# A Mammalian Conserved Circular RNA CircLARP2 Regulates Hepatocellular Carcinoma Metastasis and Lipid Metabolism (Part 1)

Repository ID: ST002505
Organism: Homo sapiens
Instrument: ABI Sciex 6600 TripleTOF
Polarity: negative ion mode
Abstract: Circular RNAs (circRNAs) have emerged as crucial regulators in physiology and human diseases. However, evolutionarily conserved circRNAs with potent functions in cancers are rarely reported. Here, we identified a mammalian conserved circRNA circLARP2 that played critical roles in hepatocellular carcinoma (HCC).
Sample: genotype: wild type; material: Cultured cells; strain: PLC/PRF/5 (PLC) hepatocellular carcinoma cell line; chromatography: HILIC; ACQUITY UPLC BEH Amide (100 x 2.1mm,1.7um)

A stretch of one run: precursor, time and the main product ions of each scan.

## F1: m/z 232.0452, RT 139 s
61.985 100
161.030 100
189.035 100

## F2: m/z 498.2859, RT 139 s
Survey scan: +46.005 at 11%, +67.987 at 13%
498.295 100

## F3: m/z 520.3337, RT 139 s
61.984 33
196.035 33
281.251 67
458.236 33
458.260 33
498.276 100
499.274 33

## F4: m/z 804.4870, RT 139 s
267.226 7
281.244 9
283.248 7
327.232 35
328.237 7
329.243 9
728.549 56
730.557 100
744.523 11
746.499 13
752.539 9
754.556 9
802.556 38
804.491 27

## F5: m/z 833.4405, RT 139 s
61.993 19
327.229 14
728.553 33
730.534 47
730.572 72
751.545 24
759.547 26
759.582 34
802.556 24
802.579 24
804.448 24
804.487 23
804.583 100
805.616 19

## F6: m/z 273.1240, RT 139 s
42.002 50
74.023 50
87.009 50
111.057 50
124.047 100
195.148 50

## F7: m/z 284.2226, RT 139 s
74.025 100

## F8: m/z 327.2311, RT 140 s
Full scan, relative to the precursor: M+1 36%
211.137 100

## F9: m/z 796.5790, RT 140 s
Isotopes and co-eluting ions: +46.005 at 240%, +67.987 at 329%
279.228 6
281.246 9
307.260 6
327.237 12
329.250 9
700.508 9
702.533 20
744.542 15
746.538 9
746.568 11
772.521 9
774.530 38
776.494 8
776.561 100

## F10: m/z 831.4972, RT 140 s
61.986 11
281.244 19
309.278 11
327.232 11
724.527 11
746.515 15
746.538 11
757.593 55
771.561 15
776.541 11
776.565 11
796.588 11
798.592 100
799.593 11

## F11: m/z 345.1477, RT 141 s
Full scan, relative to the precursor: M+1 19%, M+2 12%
119.034 100
174.027 50
178.124 100

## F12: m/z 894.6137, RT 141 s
61.992 7
305.243 7
766.538 7
790.520 32
790.543 18
793.537 7
794.554 100
820.581 53
820.613 15
821.567 11
864.566 11
868.541 11
868.574 15
894.603 15
